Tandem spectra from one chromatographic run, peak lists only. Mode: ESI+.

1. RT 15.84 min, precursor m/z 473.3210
m/z 342.033 : 36; 266.131 : 100; 261.068 : 38; 260.053 : 40; 245.121 : 38; 232.984 : 60; 221.077 : 82; 191.180 : 54; 190.049 : 48.

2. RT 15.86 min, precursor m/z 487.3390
m/z 343.215 : 50; 322.112 : 78; 248.975 : 61; 213.010 : 56; 107.056 : 100.

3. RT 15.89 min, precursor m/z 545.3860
m/z 500.303 : 21; 498.388 : 23; 486.973 : 20; 472.309 : 34; 463.196 : 22; 431.716 : 100; 403.491 : 22; 401.181 : 31; 291.079 : 24; 177.120 : 37; 125.022 : 28.

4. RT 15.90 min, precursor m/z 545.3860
m/z 545.381 : 100; 460.245 : 46; 428.765 : 23; 123.947 : 25.

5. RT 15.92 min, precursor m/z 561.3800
m/z 561.385 : 100; 517.284 : 13; 470.048 : 15; 431.265 : 16; 430.972 : 12; 403.168 : 16; 386.953 : 17; 303.189 : 16; 275.254 : 12; 226.988 : 22; 196.126 : 13.

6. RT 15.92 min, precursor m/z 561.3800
m/z 561.381 : 100; 477.331 : 9; 439.815 : 8; 345.166 : 9; 291.019 : 9.

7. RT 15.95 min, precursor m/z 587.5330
m/z 514.457 : 100; 219.086 : 100; 104.105 : 100.

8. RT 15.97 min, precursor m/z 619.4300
m/z 498.349 : 35; 436.348 : 100; 427.755 : 49; 258.114 : 28; 243.938 : 26; 126.975 : 31.

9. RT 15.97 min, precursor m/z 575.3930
m/z 558.259 : 17; 540.355 : 15; 406.144 : 18; 341.054 : 17; 223.035 : 18; 205.108 : 20; 177.122 : 100; 133.086 : 76.

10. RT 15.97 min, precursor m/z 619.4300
m/z 431.133 : 67; 275.092 : 100.

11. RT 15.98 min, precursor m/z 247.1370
m/z 191.160 : 3; 165.118 : 5; 148.092 : 12; 148.085 : 12; 125.092 : 8; 125.086 : 7; 124.088 : 100; 107.060 : 17.

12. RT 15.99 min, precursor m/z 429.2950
m/z 389.145 : 85; 383.253 : 81; 345.151 : 69; 311.298 : 69; 303.155 : 77; 301.171 : 92; 260.100 : 100; 256.944 : 69; 175.034 : 69.

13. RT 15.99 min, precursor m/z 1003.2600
m/z 939.876 : 30; 748.922 : 100; 740.421 : 28; 638.832 : 63; 573.101 : 18; 556.948 : 19; 371.116 : 18; 295.155 : 24.

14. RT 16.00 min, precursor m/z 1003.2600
m/z 1003.257 : 100; 989.652 : 6; 985.291 : 2; 939.077 : 2; 845.681 : 3; 827.701 : 3; 657.459 : 4; 580.822 : 3; 563.934 : 3; 522.909 : 2; 464.305 : 2; 433.089 : 2; 283.056 : 3; 278.108 : 2.

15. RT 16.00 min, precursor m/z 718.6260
m/z 718.623 : 100; 691.440 : 18; 670.400 : 23; 636.969 : 18; 607.406 : 17; 549.331 : 35; 458.296 : 18; 410.042 : 18; 369.140 : 28; 301.075 : 27; 225.072 : 22.

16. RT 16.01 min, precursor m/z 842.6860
m/z 842.679 : 100; 797.725 : 4; 686.443 : 8; 555.131 : 5.

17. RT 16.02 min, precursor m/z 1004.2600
m/z 1004.252 : 100; 958.145 : 1; 937.165 : 2; 852.943 : 2; 848.986 : 1; 811.713 : 1; 807.874 : 1; 795.811 : 1; 507.115 : 1; 418.082 : 1; 357.073 : 1.

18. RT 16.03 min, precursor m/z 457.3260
m/z 429.163 : 76; 272.961 : 72; 233.112 : 100.

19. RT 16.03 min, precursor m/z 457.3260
m/z 441.265 : 95; 355.102 : 86; 335.119 : 95; 304.009 : 100; 249.780 : 95; 228.141 : 100; 191.137 : 100; 165.032 : 86; 134.070 : 95; 90.978 : 86.

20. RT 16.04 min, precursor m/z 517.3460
m/z 443.331 : 48; 434.969 : 42; 313.062 : 35; 262.033 : 38; 252.133 : 35; 233.043 : 37; 215.143 : 46; 213.065 : 100.

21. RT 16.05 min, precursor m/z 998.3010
m/z 936.100 : 8; 753.061 : 6; 741.191 : 8; 697.983 : 7; 519.160 : 6; 504.116 : 8; 503.106 : 33; 478.426 : 7; 447.124 : 7; 446.126 : 16; 445.130 : 62; 445.112 : 28; 430.092 : 14; 429.089 : 33; 429.069 : 6; 373.094 : 7; 372.109 : 19; 372.099 : 49; 371.113 : 59; 371.098 : 100; 369.114 : 6; 356.083 : 5; 355.076 : 45; 341.016 : 12; 296.098 : 7; 281.058 : 23; 281.043 : 6; 221.088 : 5.

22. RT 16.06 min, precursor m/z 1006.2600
m/z 1003.500 : 56; 772.562 : 53; 718.634 : 68; 684.122 : 100; 637.624 : 53; 626.161 : 53; 622.702 : 59; 521.109 : 68; 417.234 : 53; 326.072 : 53; 289.101 : 53.

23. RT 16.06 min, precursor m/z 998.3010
m/z 998.289 : 5; 753.221 : 4; 742.191 : 4; 594.158 : 3; 563.050 : 5; 519.161 : 12; 519.141 : 9; 504.102 : 9; 503.114 : 24; 446.133 : 12; 446.090 : 5; 445.131 : 25; 445.121 : 12; 445.097 : 4; 429.096 : 27; 373.118 : 4; 372.109 : 11; 372.096 : 14; 371.101 : 100; 369.131 : 7; 355.081 : 22; 355.070 : 34; 340.016 : 4; 297.079 : 5; 282.053 : 6; 281.060 : 28; 223.063 : 3; 221.080 : 6.

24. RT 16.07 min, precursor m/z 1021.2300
m/z 1021.227 : 100; 993.778 : 6; 939.986 : 6; 919.348 : 11; 801.490 : 10; 619.967 : 12; 447.881 : 6.

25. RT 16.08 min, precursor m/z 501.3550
m/z 492.049 : 53; 335.802 : 58; 295.174 : 100; 277.155 : 53; 273.080 : 79; 243.119 : 50; 231.096 : 79; 230.003 : 63; 217.024 : 50; 179.059 : 61; 134.069 : 87.

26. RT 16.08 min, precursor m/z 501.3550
m/z 455.321 : 69; 377.270 : 71; 333.048 : 57; 296.173 : 66; 295.180 : 54; 231.096 : 80; 175.958 : 100; 148.982 : 51.

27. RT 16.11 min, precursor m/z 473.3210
m/z 446.262 : 100; 402.222 : 61; 390.947 : 51; 376.965 : 59; 371.170 : 68; 362.191 : 51; 239.085 : 46; 194.155 : 68.

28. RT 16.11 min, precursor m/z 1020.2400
m/z 1020.230 : 100; 979.012 : 7; 936.111 : 5; 916.920 : 6; 832.577 : 5; 830.276 : 5; 830.069 : 6; 818.176 : 8; 793.954 : 5; 754.749 : 7; 748.861 : 5; 690.029 : 5; 607.357 : 5; 340.879 : 11.

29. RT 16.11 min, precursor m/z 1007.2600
m/z 988.333 : 100; 920.889 : 47; 896.840 : 66; 731.423 : 66; 690.237 : 58; 449.121 : 84; 432.077 : 47; 230.141 : 50.

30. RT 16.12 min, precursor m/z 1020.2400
m/z 938.945 : 69; 928.203 : 73; 617.712 : 69; 281.024 : 100; 119.110 : 77.

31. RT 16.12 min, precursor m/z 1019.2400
m/z 991.567 : 70; 978.918 : 60; 930.917 : 63; 926.299 : 60; 809.860 : 60; 755.820 : 67; 712.218 : 83; 523.563 : 73; 352.908 : 100.

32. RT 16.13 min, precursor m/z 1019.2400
m/z 935.418 : 93; 888.948 : 69; 769.529 : 69; 589.420 : 100.

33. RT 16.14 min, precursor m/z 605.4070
m/z 569.438 : 100; 494.316 : 73; 453.199 : 63; 447.177 : 38; 446.250 : 40; 357.152 : 50; 345.027 : 38; 335.001 : 42; 331.921 : 63; 216.090 : 42; 199.035 : 38; 188.070 : 42.

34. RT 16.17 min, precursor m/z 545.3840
m/z 500.303 : 77; 393.047 : 100; 379.159 : 51; 367.215 : 58; 354.196 : 49; 351.133 : 65; 331.191 : 46; 189.054 : 46; 174.991 : 46; 151.033 : 49.

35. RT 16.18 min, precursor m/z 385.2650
m/z 279.192 : 66; 277.167 : 34; 277.128 : 36; 255.066 : 34; 174.020 : 100; 164.029 : 34; 147.078 : 45; 140.994 : 71; 90.980 : 54.

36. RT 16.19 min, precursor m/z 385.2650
m/z 354.202 : 72; 297.116 : 28; 271.085 : 32; 204.000 : 100; 138.069 : 60.

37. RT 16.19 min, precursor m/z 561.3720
m/z 561.368 : 100; 378.218 : 31; 310.966 : 32; 273.113 : 31; 210.122 : 26; 140.067 : 23; 139.913 : 62.

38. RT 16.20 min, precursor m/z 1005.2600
m/z 1005.246 : 100; 627.673 : 5; 585.963 : 4.

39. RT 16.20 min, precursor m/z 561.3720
m/z 445.243 : 86; 372.183 : 100; 226.153 : 91; 207.034 : 82.

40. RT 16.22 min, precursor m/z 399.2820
m/z 253.829 : 80; 225.036 : 76; 209.121 : 100; 151.022 : 72.

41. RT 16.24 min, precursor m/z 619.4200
m/z 494.356 : 95; 292.164 : 100; 246.134 : 100.

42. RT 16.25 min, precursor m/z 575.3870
m/z 575.387 : 100; 476.282 : 52; 457.475 : 66; 263.168 : 42; 256.262 : 37; 243.946 : 39; 191.108 : 46; 189.056 : 37; 176.079 : 35.

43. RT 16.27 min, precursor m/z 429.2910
m/z 389.213 : 49; 389.195 : 51; 383.147 : 49; 361.149 : 49; 269.089 : 51; 158.965 : 51; 107.969 : 49; 90.979 : 100.

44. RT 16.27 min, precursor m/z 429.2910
m/z 345.166 : 75; 303.931 : 100; 287.086 : 75; 267.118 : 75; 235.095 : 100; 219.026 : 88; 173.094 : 75; 130.047 : 96; 64.978 : 88.

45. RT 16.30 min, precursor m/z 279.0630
m/z 202.050 : 11; 201.047 : 100; 173.052 : 4.

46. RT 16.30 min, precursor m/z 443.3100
m/z 436.894 : 76; 434.914 : 88; 425.240 : 80; 180.988 : 88; 174.991 : 100; 161.002 : 96.

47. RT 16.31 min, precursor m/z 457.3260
m/z 439.308 : 43; 416.983 : 43; 383.117 : 43; 372.228 : 43; 306.167 : 100; 284.309 : 57; 269.950 : 48; 176.035 : 43.

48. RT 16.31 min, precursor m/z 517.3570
m/z 318.076 : 58; 231.065 : 100; 160.008 : 76.

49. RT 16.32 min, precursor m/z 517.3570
m/z 331.091 : 68; 308.151 : 100; 295.237 : 64; 262.959 : 93; 231.099 : 93; 137.065 : 93; 136.077 : 100; 123.035 : 64.

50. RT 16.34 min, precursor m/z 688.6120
m/z 688.619 : 100; 661.419 : 6; 537.503 : 5; 493.310 : 4; 224.147 : 5.

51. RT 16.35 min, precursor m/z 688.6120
m/z 688.603 : 100; 633.353 : 30; 561.148 : 27; 519.004 : 27; 509.964 : 27; 484.982 : 32; 468.068 : 24; 435.919 : 43; 411.047 : 27; 387.011 : 24; 384.043 : 27; 263.050 : 33; 233.069 : 23; 192.967 : 24.

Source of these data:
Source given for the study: cover crops
Preparation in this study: Root exudates analyzed by UPLC coupled to Xevo G2-XS Q-TOF mass spectrometer in fast DDA mode.
Sample: material: root exudate
Title: CoverCrop RootExudates LCMS/MS DDA
Repository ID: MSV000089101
